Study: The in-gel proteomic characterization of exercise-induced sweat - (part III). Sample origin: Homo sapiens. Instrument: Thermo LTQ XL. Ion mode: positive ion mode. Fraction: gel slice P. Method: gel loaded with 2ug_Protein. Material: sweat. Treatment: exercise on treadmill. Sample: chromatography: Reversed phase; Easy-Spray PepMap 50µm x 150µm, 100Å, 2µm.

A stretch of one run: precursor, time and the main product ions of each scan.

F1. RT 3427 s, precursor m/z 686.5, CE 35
peak_mz = 668.6 rel = 100
peak_mz = 668.0 rel = 74
peak_mz = 627.2 rel = 47
peak_mz = 571.8 rel = 17
peak_mz = 572.6 rel = 12
peak_mz = 626.3 rel = 11
peak_mz = 672.5 rel = 11
peak_mz = 551.1 rel = 11
peak_mz = 440.2 rel = 10
peak_mz = 619.8 rel = 10
peak_mz = 642.1 rel = 9
peak_mz = 669.3 rel = 9
peak_mz = 511.1 rel = 9
peak_mz = 650.0 rel = 8

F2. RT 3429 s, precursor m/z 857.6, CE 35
peak_mz = 839.6 rel = 100
peak_mz = 838.4 rel = 78
peak_mz = 817.7 rel = 71
peak_mz = 683.3 rel = 60
peak_mz = 815.6 rel = 54
peak_mz = 742.9 rel = 48
peak_mz = 701.0 rel = 46
peak_mz = 679.1 rel = 39
peak_mz = 797.7 rel = 37
peak_mz = 721.1 rel = 31
peak_mz = 759.1 rel = 29
peak_mz = 810.7 rel = 24
peak_mz = 743.8 rel = 24
peak_mz = 727.0 rel = 22

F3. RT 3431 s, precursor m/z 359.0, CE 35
peak_mz = 341.1 rel = 100
peak_mz = 270.1 rel = 22
peak_mz = 340.3 rel = 14
peak_mz = 327.0 rel = 11
peak_mz = 269.0 rel = 11
peak_mz = 343.1 rel = 10
peak_mz = 271.1 rel = 7
peak_mz = 342.0 rel = 7
peak_mz = 268.1 rel = 6
peak_mz = 265.2 rel = 5
peak_mz = 359.0 rel = 4
peak_mz = 314.4 rel = 4
peak_mz = 287.1 rel = 4
peak_mz = 315.3 rel = 4

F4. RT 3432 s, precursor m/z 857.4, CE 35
peak_mz = 817.7 rel = 100
peak_mz = 819.1 rel = 33
peak_mz = 838.6 rel = 32
peak_mz = 742.9 rel = 29
peak_mz = 602.3 rel = 21
peak_mz = 797.6 rel = 17
peak_mz = 798.4 rel = 17
peak_mz = 843.8 rel = 16
peak_mz = 640.4 rel = 15
peak_mz = 820.8 rel = 14
peak_mz = 813.5 rel = 14
peak_mz = 839.3 rel = 13
peak_mz = 815.1 rel = 13
peak_mz = 831.4 rel = 12

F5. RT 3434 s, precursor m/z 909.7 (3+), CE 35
peak_mz = 1025.6 rel = 100
peak_mz = 1064.3 rel = 64
peak_mz = 879.2 rel = 59
peak_mz = 892.7 rel = 51
peak_mz = 891.7 rel = 48
peak_mz = 958.7 rel = 44
peak_mz = 1045.8 rel = 40
peak_mz = 873.2 rel = 38
peak_mz = 1079.5 rel = 38
peak_mz = 895.3 rel = 38
peak_mz = 1019.7 rel = 32
peak_mz = 890.9 rel = 31
peak_mz = 1044.1 rel = 31
peak_mz = 782.2 rel = 31

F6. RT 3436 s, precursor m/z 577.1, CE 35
peak_mz = 559.2 rel = 100
peak_mz = 487.5 rel = 75
peak_mz = 558.4 rel = 49
peak_mz = 221.1 rel = 42
peak_mz = 354.9 rel = 37
peak_mz = 462.7 rel = 36
peak_mz = 429.3 rel = 36
peak_mz = 371.5 rel = 33
peak_mz = 415.2 rel = 30
peak_mz = 463.3 rel = 29
peak_mz = 541.0 rel = 29
peak_mz = 560.1 rel = 29
peak_mz = 557.0 rel = 26
peak_mz = 518.1 rel = 23

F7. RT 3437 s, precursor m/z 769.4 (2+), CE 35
peak_mz = 803.3 rel = 100
peak_mz = 714.1 rel = 53
peak_mz = 837.0 rel = 39
peak_mz = 750.9 rel = 36
peak_mz = 655.0 rel = 29
peak_mz = 817.3 rel = 21
peak_mz = 903.8 rel = 19
peak_mz = 749.0 rel = 17
peak_mz = 833.4 rel = 17
peak_mz = 710.2 rel = 17
peak_mz = 808.6 rel = 16
peak_mz = 691.2 rel = 16
peak_mz = 952.9 rel = 16
peak_mz = 936.8 rel = 16

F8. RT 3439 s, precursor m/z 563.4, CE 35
peak_mz = 545.1 rel = 100
peak_mz = 429.4 rel = 92
peak_mz = 505.4 rel = 83
peak_mz = 487.5 rel = 80
peak_mz = 371.2 rel = 54
peak_mz = 331.4 rel = 33
peak_mz = 445.4 rel = 28
peak_mz = 449.0 rel = 27
peak_mz = 273.2 rel = 26
peak_mz = 313.2 rel = 24
peak_mz = 475.0 rel = 24
peak_mz = 504.1 rel = 22
peak_mz = 387.4 rel = 20
peak_mz = 447.6 rel = 17

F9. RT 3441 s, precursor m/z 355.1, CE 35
peak_mz = 267.0 rel = 100
peak_mz = 285.0 rel = 19
peak_mz = 339.1 rel = 4
peak_mz = 337.2 rel = 4

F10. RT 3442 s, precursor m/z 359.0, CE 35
peak_mz = 341.0 rel = 100
peak_mz = 269.1 rel = 15
peak_mz = 270.0 rel = 14
peak_mz = 327.0 rel = 9
peak_mz = 358.7 rel = 9
peak_mz = 271.1 rel = 7
peak_mz = 343.1 rel = 6
peak_mz = 288.0 rel = 5
peak_mz = 342.2 rel = 4
peak_mz = 302.4 rel = 4
peak_mz = 268.1 rel = 4

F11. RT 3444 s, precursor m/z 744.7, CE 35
peak_mz = 684.0 rel = 100
peak_mz = 684.8 rel = 39
peak_mz = 726.2 rel = 22
peak_mz = 679.0 rel = 20
peak_mz = 694.8 rel = 17
peak_mz = 629.9 rel = 16
peak_mz = 709.6 rel = 14
peak_mz = 727.0 rel = 12
peak_mz = 586.9 rel = 10
peak_mz = 602.5 rel = 10
peak_mz = 683.1 rel = 9
peak_mz = 572.5 rel = 9
peak_mz = 685.8 rel = 9
peak_mz = 646.4 rel = 9

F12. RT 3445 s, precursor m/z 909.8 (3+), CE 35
peak_mz = 1026.0 rel = 100
peak_mz = 879.5 rel = 40
peak_mz = 820.8 rel = 32
peak_mz = 795.0 rel = 32
peak_mz = 775.6 rel = 25
peak_mz = 892.2 rel = 24
peak_mz = 1124.1 rel = 22
peak_mz = 890.9 rel = 22
peak_mz = 882.9 rel = 20
peak_mz = 995.1 rel = 19
peak_mz = 1121.4 rel = 19
peak_mz = 943.8 rel = 18
peak_mz = 863.5 rel = 18
peak_mz = 850.1 rel = 18

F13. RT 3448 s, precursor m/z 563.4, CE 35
peak_mz = 545.1 rel = 100
peak_mz = 505.4 rel = 87
peak_mz = 487.4 rel = 75
peak_mz = 429.2 rel = 68
peak_mz = 331.3 rel = 43
peak_mz = 546.1 rel = 40
peak_mz = 475.1 rel = 38
peak_mz = 387.3 rel = 36
peak_mz = 371.3 rel = 35
peak_mz = 448.8 rel = 33
peak_mz = 503.8 rel = 32
peak_mz = 389.3 rel = 29
peak_mz = 313.4 rel = 29
peak_mz = 273.1 rel = 23

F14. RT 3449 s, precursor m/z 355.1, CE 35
peak_mz = 267.0 rel = 100
peak_mz = 284.9 rel = 17
peak_mz = 337.1 rel = 5
peak_mz = 339.2 rel = 4

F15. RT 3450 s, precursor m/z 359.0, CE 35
peak_mz = 341.0 rel = 100
peak_mz = 270.1 rel = 12
peak_mz = 269.0 rel = 12
peak_mz = 343.0 rel = 8
peak_mz = 327.1 rel = 7
peak_mz = 271.2 rel = 6
peak_mz = 342.1 rel = 6
peak_mz = 268.4 rel = 5
peak_mz = 314.8 rel = 4
peak_mz = 322.8 rel = 4
peak_mz = 299.1 rel = 4
peak_mz = 265.1 rel = 3
peak_mz = 330.5 rel = 3

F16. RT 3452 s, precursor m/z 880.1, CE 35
peak_mz = 861.2 rel = 100
peak_mz = 765.5 rel = 90
peak_mz = 838.2 rel = 65
peak_mz = 862.2 rel = 55
peak_mz = 775.0 rel = 51
peak_mz = 630.7 rel = 38
peak_mz = 832.2 rel = 34
peak_mz = 602.9 rel = 34
peak_mz = 723.0 rel = 33
peak_mz = 850.1 rel = 33
peak_mz = 691.4 rel = 29
peak_mz = 677.2 rel = 28
peak_mz = 637.5 rel = 28
peak_mz = 833.3 rel = 25

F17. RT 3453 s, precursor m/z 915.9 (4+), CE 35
peak_mz = 1031.0 rel = 100
peak_mz = 897.7 rel = 89
peak_mz = 994.9 rel = 80
peak_mz = 1052.2 rel = 80
peak_mz = 896.8 rel = 76
peak_mz = 1133.9 rel = 69
peak_mz = 1009.6 rel = 67
peak_mz = 898.5 rel = 67
peak_mz = 881.6 rel = 65
peak_mz = 855.8 rel = 59
peak_mz = 889.8 rel = 53
peak_mz = 1078.9 rel = 52
peak_mz = 504.5 rel = 52
peak_mz = 884.5 rel = 50

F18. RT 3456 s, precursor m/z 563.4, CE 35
peak_mz = 545.4 rel = 100
peak_mz = 505.4 rel = 87
peak_mz = 429.4 rel = 77
peak_mz = 487.5 rel = 62
peak_mz = 371.2 rel = 47
peak_mz = 544.7 rel = 44
peak_mz = 475.1 rel = 40
peak_mz = 506.5 rel = 34
peak_mz = 448.8 rel = 30
peak_mz = 331.2 rel = 29
peak_mz = 401.2 rel = 24
peak_mz = 504.2 rel = 23
peak_mz = 313.2 rel = 22
peak_mz = 389.5 rel = 22

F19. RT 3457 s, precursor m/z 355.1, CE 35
peak_mz = 267.0 rel = 100
peak_mz = 285.1 rel = 14
peak_mz = 339.0 rel = 4
peak_mz = 337.1 rel = 4

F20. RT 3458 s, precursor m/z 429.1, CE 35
peak_mz = 341.1 rel = 100
peak_mz = 358.7 rel = 10
peak_mz = 319.0 rel = 5
peak_mz = 411.1 rel = 5

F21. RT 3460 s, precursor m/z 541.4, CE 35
peak_mz = 523.1 rel = 100
peak_mz = 524.3 rel = 46
peak_mz = 233.1 rel = 34
peak_mz = 175.1 rel = 29
peak_mz = 291.2 rel = 27
peak_mz = 482.2 rel = 20
peak_mz = 505.1 rel = 19
peak_mz = 447.0 rel = 16
peak_mz = 499.9 rel = 14
peak_mz = 513.4 rel = 13
peak_mz = 427.3 rel = 13
peak_mz = 349.1 rel = 12
peak_mz = 407.2 rel = 12
peak_mz = 481.5 rel = 11

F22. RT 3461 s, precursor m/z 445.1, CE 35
peak_mz = 429.2 rel = 100
peak_mz = 427.2 rel = 25
peak_mz = 341.1 rel = 25
peak_mz = 428.5 rel = 17
peak_mz = 221.1 rel = 9
peak_mz = 426.4 rel = 9
peak_mz = 332.8 rel = 5
peak_mz = 358.5 rel = 5
peak_mz = 385.3 rel = 4
peak_mz = 388.4 rel = 4
peak_mz = 330.8 rel = 3
peak_mz = 351.3 rel = 3
peak_mz = 401.5 rel = 3
peak_mz = 386.2 rel = 3

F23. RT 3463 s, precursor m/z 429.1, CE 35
peak_mz = 341.1 rel = 100
peak_mz = 358.9 rel = 8
peak_mz = 319.0 rel = 7
peak_mz = 411.1 rel = 6
peak_mz = 358.0 rel = 4
peak_mz = 410.2 rel = 3

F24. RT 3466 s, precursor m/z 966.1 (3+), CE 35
peak_mz = 1197.3 rel = 100
peak_mz = 504.4 rel = 59
peak_mz = 633.5 rel = 34
peak_mz = 1376.3 rel = 34
peak_mz = 1133.2 rel = 26
peak_mz = 1132.5 rel = 25
peak_mz = 1188.1 rel = 20
peak_mz = 1375.5 rel = 20
peak_mz = 720.4 rel = 17
peak_mz = 1123.5 rel = 17
peak_mz = 1080.4 rel = 15
peak_mz = 1188.9 rel = 14
peak_mz = 1089.3 rel = 14
peak_mz = 1366.8 rel = 11

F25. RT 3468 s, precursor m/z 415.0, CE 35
peak_mz = 327.0 rel = 100
peak_mz = 344.8 rel = 11
peak_mz = 397.1 rel = 10
peak_mz = 396.2 rel = 7
peak_mz = 399.2 rel = 5
peak_mz = 385.9 rel = 3

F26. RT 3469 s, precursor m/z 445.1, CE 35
peak_mz = 429.0 rel = 100
peak_mz = 341.1 rel = 22
peak_mz = 333.1 rel = 22
peak_mz = 221.0 rel = 17
peak_mz = 427.2 rel = 14
peak_mz = 426.4 rel = 10
peak_mz = 203.0 rel = 6
peak_mz = 400.4 rel = 5
peak_mz = 409.2 rel = 4
peak_mz = 399.0 rel = 4
peak_mz = 315.1 rel = 4
peak_mz = 425.3 rel = 3

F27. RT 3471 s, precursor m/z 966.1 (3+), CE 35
peak_mz = 1197.1 rel = 100
peak_mz = 504.4 rel = 63
peak_mz = 1188.4 rel = 57
peak_mz = 633.5 rel = 57
peak_mz = 1132.6 rel = 34
peak_mz = 1375.8 rel = 34
peak_mz = 1123.6 rel = 32
peak_mz = 1089.1 rel = 29
peak_mz = 720.5 rel = 24
peak_mz = 1080.4 rel = 21
peak_mz = 1157.6 rel = 19
peak_mz = 833.7 rel = 19
peak_mz = 1147.2 rel = 16
peak_mz = 951.8 rel = 15

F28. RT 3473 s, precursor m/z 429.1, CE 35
peak_mz = 341.1 rel = 100
peak_mz = 358.8 rel = 9
peak_mz = 411.1 rel = 8
peak_mz = 319.1 rel = 5
peak_mz = 357.7 rel = 4
peak_mz = 410.3 rel = 3

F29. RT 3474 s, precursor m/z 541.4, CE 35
peak_mz = 523.2 rel = 100
peak_mz = 513.3 rel = 85
peak_mz = 524.2 rel = 44
peak_mz = 522.3 rel = 35
peak_mz = 442.2 rel = 34
peak_mz = 175.1 rel = 28
peak_mz = 505.1 rel = 26
peak_mz = 233.3 rel = 26
peak_mz = 291.0 rel = 18
peak_mz = 477.2 rel = 17
peak_mz = 447.4 rel = 16
peak_mz = 496.3 rel = 16
peak_mz = 428.0 rel = 15
peak_mz = 532.3 rel = 14

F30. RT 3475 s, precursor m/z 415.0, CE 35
peak_mz = 327.0 rel = 100
peak_mz = 397.2 rel = 12
peak_mz = 344.7 rel = 12
peak_mz = 396.2 rel = 11
peak_mz = 329.3 rel = 5
peak_mz = 395.4 rel = 3

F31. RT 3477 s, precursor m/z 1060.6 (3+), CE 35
peak_mz = 1042.6 rel = 100
peak_mz = 934.7 rel = 54
peak_mz = 1181.6 rel = 50
peak_mz = 1011.8 rel = 42
peak_mz = 1170.3 rel = 36
peak_mz = 1278.8 rel = 35
peak_mz = 1201.3 rel = 34
peak_mz = 1222.5 rel = 33
peak_mz = 1208.3 rel = 29
peak_mz = 888.5 rel = 28
peak_mz = 967.8 rel = 28
peak_mz = 1183.2 rel = 27
peak_mz = 994.7 rel = 27
peak_mz = 1489.6 rel = 25

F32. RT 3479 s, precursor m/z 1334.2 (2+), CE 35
peak_mz = 1947.9 rel = 100
peak_mz = 1831.9 rel = 67
peak_mz = 1390.0 rel = 63
peak_mz = 980.7 rel = 60
peak_mz = 1127.7 rel = 57
peak_mz = 720.4 rel = 53
peak_mz = 1540.6 rel = 49
peak_mz = 1502.8 rel = 43
peak_mz = 504.4 rel = 39
peak_mz = 1274.7 rel = 36
peak_mz = 1687.8 rel = 35
peak_mz = 1278.6 rel = 35
peak_mz = 1834.8 rel = 31
peak_mz = 833.5 rel = 28

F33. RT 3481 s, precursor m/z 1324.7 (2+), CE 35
peak_mz = 1928.8 rel = 100
peak_mz = 1503.0 rel = 87
peak_mz = 980.7 rel = 84
peak_mz = 1831.9 rel = 81
peak_mz = 1127.7 rel = 75
peak_mz = 1389.8 rel = 73
peak_mz = 504.3 rel = 68
peak_mz = 1668.7 rel = 63
peak_mz = 720.5 rel = 50
peak_mz = 1931.1 rel = 45
peak_mz = 1833.1 rel = 43
peak_mz = 1650.7 rel = 42
peak_mz = 1274.9 rel = 39
peak_mz = 1910.8 rel = 38

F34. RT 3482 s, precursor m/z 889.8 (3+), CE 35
peak_mz = 872.4 rel = 100
peak_mz = 873.9 rel = 95
peak_mz = 871.6 rel = 68
peak_mz = 504.4 rel = 66
peak_mz = 1018.1 rel = 29
peak_mz = 809.6 rel = 27
peak_mz = 1106.9 rel = 25
peak_mz = 845.3 rel = 24
peak_mz = 873.2 rel = 23
peak_mz = 1071.6 rel = 23
peak_mz = 633.5 rel = 23
peak_mz = 1064.4 rel = 22
peak_mz = 815.1 rel = 21
peak_mz = 1687.7 rel = 20

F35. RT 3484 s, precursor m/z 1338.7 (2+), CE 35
peak_mz = 1261.5 rel = 100
peak_mz = 1860.1 rel = 63
peak_mz = 1320.8 rel = 59
peak_mz = 1366.7 rel = 57
peak_mz = 1526.6 rel = 48
peak_mz = 1938.8 rel = 47
peak_mz = 1583.3 rel = 46
peak_mz = 1955.8 rel = 39
peak_mz = 1239.6 rel = 39
peak_mz = 1389.9 rel = 38
peak_mz = 1181.7 rel = 38
peak_mz = 1394.0 rel = 37
peak_mz = 1740.3 rel = 35
peak_mz = 980.9 rel = 35

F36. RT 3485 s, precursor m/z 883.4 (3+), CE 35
peak_mz = 865.4 rel = 100
peak_mz = 866.3 rel = 94
peak_mz = 637.4 rel = 92
peak_mz = 765.5 rel = 59
peak_mz = 1111.8 rel = 43
peak_mz = 766.5 rel = 42
peak_mz = 965.1 rel = 42
peak_mz = 1056.4 rel = 41
peak_mz = 912.4 rel = 37
peak_mz = 983.4 rel = 32
peak_mz = 999.7 rel = 29
peak_mz = 757.4 rel = 28
peak_mz = 1008.7 rel = 28
peak_mz = 1057.7 rel = 27

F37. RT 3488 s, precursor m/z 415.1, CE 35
peak_mz = 327.1 rel = 100
peak_mz = 396.2 rel = 48
peak_mz = 397.3 rel = 21
peak_mz = 344.9 rel = 9
peak_mz = 399.2 rel = 5
peak_mz = 219.1 rel = 5
peak_mz = 386.2 rel = 4

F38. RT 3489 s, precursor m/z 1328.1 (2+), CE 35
peak_mz = 1379.4 rel = 100
peak_mz = 1276.8 rel = 49
peak_mz = 1275.9 rel = 45
peak_mz = 1380.5 rel = 45
peak_mz = 1856.2 rel = 31
peak_mz = 1381.5 rel = 28
peak_mz = 1309.9 rel = 23
peak_mz = 1855.2 rel = 23
peak_mz = 1933.6 rel = 22
peak_mz = 1955.2 rel = 22
peak_mz = 1526.1 rel = 20
peak_mz = 1936.1 rel = 19
peak_mz = 1274.9 rel = 18
peak_mz = 587.3 rel = 18

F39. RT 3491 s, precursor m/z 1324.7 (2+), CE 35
peak_mz = 1928.9 rel = 100
peak_mz = 504.5 rel = 92
peak_mz = 1832.0 rel = 92
peak_mz = 720.6 rel = 90
peak_mz = 1127.6 rel = 86
peak_mz = 1615.7 rel = 69
peak_mz = 980.8 rel = 50
peak_mz = 1931.1 rel = 40
peak_mz = 1502.7 rel = 37
peak_mz = 833.5 rel = 37
peak_mz = 1389.7 rel = 36
peak_mz = 1927.7 rel = 33
peak_mz = 981.7 rel = 29
peak_mz = 1371.6 rel = 28

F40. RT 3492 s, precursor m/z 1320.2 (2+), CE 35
peak_mz = 1403.0 rel = 100
peak_mz = 1163.1 rel = 64
peak_mz = 1630.2 rel = 59
peak_mz = 1409.1 rel = 49
peak_mz = 1139.8 rel = 49
peak_mz = 1804.1 rel = 42
peak_mz = 1298.0 rel = 42
peak_mz = 1095.5 rel = 38
peak_mz = 1453.7 rel = 36
peak_mz = 1287.1 rel = 35
peak_mz = 985.7 rel = 35
peak_mz = 1265.3 rel = 34
peak_mz = 1621.8 rel = 34
peak_mz = 1546.6 rel = 33

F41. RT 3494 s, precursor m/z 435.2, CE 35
peak_mz = 417.3 rel = 100
peak_mz = 416.3 rel = 61
peak_mz = 415.2 rel = 19
peak_mz = 391.3 rel = 17
peak_mz = 399.2 rel = 16
peak_mz = 389.3 rel = 15
peak_mz = 379.2 rel = 15
peak_mz = 323.1 rel = 15
peak_mz = 407.4 rel = 14
peak_mz = 375.2 rel = 13
peak_mz = 418.3 rel = 12
peak_mz = 361.4 rel = 10
peak_mz = 406.7 rel = 9
peak_mz = 390.3 rel = 8

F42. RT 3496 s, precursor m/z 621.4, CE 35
peak_mz = 563.4 rel = 100
peak_mz = 545.5 rel = 32
peak_mz = 487.4 rel = 26
peak_mz = 505.4 rel = 26
peak_mz = 603.4 rel = 21
peak_mz = 429.3 rel = 21
peak_mz = 564.5 rel = 19
peak_mz = 331.3 rel = 17
peak_mz = 447.5 rel = 16
peak_mz = 389.4 rel = 13
peak_mz = 387.3 rel = 11
peak_mz = 371.3 rel = 10
peak_mz = 273.1 rel = 9
peak_mz = 546.4 rel = 9

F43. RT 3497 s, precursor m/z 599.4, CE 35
peak_mz = 291.1 rel = 100
peak_mz = 233.2 rel = 95
peak_mz = 349.0 rel = 77
peak_mz = 175.0 rel = 60
peak_mz = 407.1 rel = 37
peak_mz = 232.5 rel = 32
peak_mz = 541.2 rel = 29
peak_mz = 581.4 rel = 27
peak_mz = 290.1 rel = 20
peak_mz = 309.1 rel = 19
peak_mz = 580.6 rel = 18
peak_mz = 348.3 rel = 18
peak_mz = 464.6 rel = 13
peak_mz = 425.2 rel = 12

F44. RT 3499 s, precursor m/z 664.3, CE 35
peak_mz = 478.3 rel = 100
peak_mz = 636.4 rel = 50
peak_mz = 646.3 rel = 39
peak_mz = 479.3 rel = 32
peak_mz = 645.2 rel = 21
peak_mz = 637.4 rel = 16
peak_mz = 635.6 rel = 13
peak_mz = 607.4 rel = 11
peak_mz = 647.4 rel = 10
peak_mz = 513.2 rel = 9
peak_mz = 620.4 rel = 8
peak_mz = 421.4 rel = 8
peak_mz = 531.6 rel = 8
peak_mz = 433.4 rel = 7

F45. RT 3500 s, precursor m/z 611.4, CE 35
peak_mz = 593.3 rel = 100
peak_mz = 592.3 rel = 49
peak_mz = 594.4 rel = 27
peak_mz = 584.4 rel = 20
peak_mz = 567.5 rel = 16
peak_mz = 574.4 rel = 16
peak_mz = 566.3 rel = 15
peak_mz = 582.5 rel = 14
peak_mz = 583.1 rel = 13
peak_mz = 591.0 rel = 12
peak_mz = 575.7 rel = 10
peak_mz = 432.2 rel = 9
peak_mz = 469.3 rel = 8
peak_mz = 471.4 rel = 8

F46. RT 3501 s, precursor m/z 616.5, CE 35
peak_mz = 599.4 rel = 100
peak_mz = 598.6 rel = 14
peak_mz = 291.0 rel = 9
peak_mz = 233.1 rel = 8
peak_mz = 348.9 rel = 8
peak_mz = 407.1 rel = 5

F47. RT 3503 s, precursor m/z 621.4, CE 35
peak_mz = 487.5 rel = 100
peak_mz = 545.5 rel = 90
peak_mz = 563.5 rel = 66
peak_mz = 429.3 rel = 64
peak_mz = 331.3 rel = 46
peak_mz = 389.3 rel = 33
peak_mz = 371.4 rel = 32
peak_mz = 445.4 rel = 28
peak_mz = 447.5 rel = 22
peak_mz = 387.3 rel = 22
peak_mz = 273.2 rel = 22
peak_mz = 603.5 rel = 20
peak_mz = 503.5 rel = 19
peak_mz = 505.5 rel = 19

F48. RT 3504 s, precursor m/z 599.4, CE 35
peak_mz = 232.9 rel = 100
peak_mz = 291.1 rel = 76
peak_mz = 349.0 rel = 52
peak_mz = 175.1 rel = 33
peak_mz = 407.0 rel = 33
peak_mz = 464.9 rel = 16
peak_mz = 581.2 rel = 14
peak_mz = 290.3 rel = 14
peak_mz = 541.2 rel = 14
peak_mz = 309.1 rel = 13
peak_mz = 367.2 rel = 8
peak_mz = 231.0 rel = 8
peak_mz = 523.1 rel = 8
peak_mz = 174.4 rel = 7

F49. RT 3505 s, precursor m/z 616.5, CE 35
peak_mz = 599.4 rel = 100
peak_mz = 598.6 rel = 24
peak_mz = 291.0 rel = 11
peak_mz = 232.9 rel = 10
peak_mz = 349.1 rel = 8
peak_mz = 407.2 rel = 5
peak_mz = 464.9 rel = 3

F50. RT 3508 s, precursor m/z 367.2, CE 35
peak_mz = 279.3 rel = 100
peak_mz = 349.2 rel = 31
peak_mz = 233.0 rel = 9
peak_mz = 348.4 rel = 9
peak_mz = 175.0 rel = 6
peak_mz = 231.1 rel = 5
peak_mz = 245.2 rel = 5
peak_mz = 117.1 rel = 4
peak_mz = 311.2 rel = 4
peak_mz = 217.1 rel = 4
peak_mz = 339.2 rel = 4
peak_mz = 271.1 rel = 4
peak_mz = 219.0 rel = 3
peak_mz = 181.1 rel = 3

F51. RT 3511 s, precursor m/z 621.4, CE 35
peak_mz = 563.6 rel = 100
peak_mz = 487.4 rel = 88
peak_mz = 545.5 rel = 80
peak_mz = 429.3 rel = 55
peak_mz = 331.3 rel = 36
peak_mz = 445.3 rel = 29
peak_mz = 564.5 rel = 29
peak_mz = 603.5 rel = 28
peak_mz = 447.5 rel = 28
peak_mz = 389.3 rel = 27
peak_mz = 371.4 rel = 24
peak_mz = 546.6 rel = 22
peak_mz = 329.2 rel = 20
peak_mz = 273.2 rel = 19

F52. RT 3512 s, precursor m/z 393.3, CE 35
peak_mz = 376.3 rel = 100

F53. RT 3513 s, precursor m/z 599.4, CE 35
peak_mz = 233.1 rel = 100
peak_mz = 291.1 rel = 58
peak_mz = 581.2 rel = 50
peak_mz = 349.0 rel = 46
peak_mz = 175.1 rel = 40
peak_mz = 407.1 rel = 33
peak_mz = 465.1 rel = 26
peak_mz = 290.4 rel = 22
peak_mz = 541.2 rel = 18
peak_mz = 580.5 rel = 18
peak_mz = 582.1 rel = 16
peak_mz = 579.2 rel = 16
peak_mz = 425.2 rel = 15
peak_mz = 348.4 rel = 11

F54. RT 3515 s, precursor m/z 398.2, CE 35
peak_mz = 380.3 rel = 100
peak_mz = 379.3 rel = 98
peak_mz = 383.1 rel = 58
peak_mz = 381.3 rel = 25
peak_mz = 369.2 rel = 24
peak_mz = 341.6 rel = 22
peak_mz = 352.2 rel = 18
peak_mz = 313.4 rel = 16
peak_mz = 338.3 rel = 15
peak_mz = 363.3 rel = 13
peak_mz = 340.8 rel = 13
peak_mz = 326.2 rel = 13
peak_mz = 285.2 rel = 12
peak_mz = 382.3 rel = 12

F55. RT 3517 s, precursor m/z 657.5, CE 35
peak_mz = 290.9 rel = 100
peak_mz = 233.1 rel = 100
peak_mz = 349.1 rel = 58
peak_mz = 407.0 rel = 51
peak_mz = 465.1 rel = 27
peak_mz = 348.4 rel = 18
peak_mz = 523.0 rel = 17
peak_mz = 599.2 rel = 15
peak_mz = 232.3 rel = 13
peak_mz = 230.8 rel = 12
peak_mz = 367.1 rel = 12
peak_mz = 639.2 rel = 10
peak_mz = 309.3 rel = 10
peak_mz = 580.9 rel = 8

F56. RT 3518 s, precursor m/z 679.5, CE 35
peak_mz = 603.5 rel = 100
peak_mz = 545.5 rel = 90
peak_mz = 487.4 rel = 70
peak_mz = 621.5 rel = 69
peak_mz = 389.2 rel = 46
peak_mz = 331.1 rel = 36
peak_mz = 429.3 rel = 35
peak_mz = 447.5 rel = 32
peak_mz = 445.3 rel = 29
peak_mz = 661.5 rel = 27
peak_mz = 503.4 rel = 27
peak_mz = 561.5 rel = 24
peak_mz = 371.4 rel = 24
peak_mz = 505.5 rel = 23

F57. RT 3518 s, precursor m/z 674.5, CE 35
peak_mz = 657.3 rel = 100
peak_mz = 656.6 rel = 15
peak_mz = 233.0 rel = 9
peak_mz = 349.0 rel = 9
peak_mz = 291.1 rel = 8
peak_mz = 407.0 rel = 7
peak_mz = 465.1 rel = 4

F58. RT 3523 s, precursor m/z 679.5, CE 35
peak_mz = 545.5 rel = 100
peak_mz = 621.6 rel = 91
peak_mz = 603.5 rel = 78
peak_mz = 487.4 rel = 67
peak_mz = 331.2 rel = 43
peak_mz = 429.4 rel = 37
peak_mz = 622.5 rel = 37
peak_mz = 389.4 rel = 36
peak_mz = 604.5 rel = 33
peak_mz = 447.4 rel = 32
peak_mz = 621.0 rel = 31
peak_mz = 503.4 rel = 28
peak_mz = 561.5 rel = 26
peak_mz = 563.4 rel = 24

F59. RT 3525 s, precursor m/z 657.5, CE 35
peak_mz = 291.2 rel = 100
peak_mz = 233.1 rel = 95
peak_mz = 349.1 rel = 88
peak_mz = 639.3 rel = 65
peak_mz = 407.1 rel = 60
peak_mz = 290.4 rel = 47
peak_mz = 230.8 rel = 31
peak_mz = 465.2 rel = 27
peak_mz = 599.3 rel = 25
peak_mz = 232.5 rel = 23
peak_mz = 309.3 rel = 20
peak_mz = 638.6 rel = 19
peak_mz = 464.3 rel = 16
peak_mz = 348.2 rel = 14

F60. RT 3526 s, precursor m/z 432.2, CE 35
peak_mz = 415.2 rel = 100
peak_mz = 414.6 rel = 16
peak_mz = 413.3 rel = 4
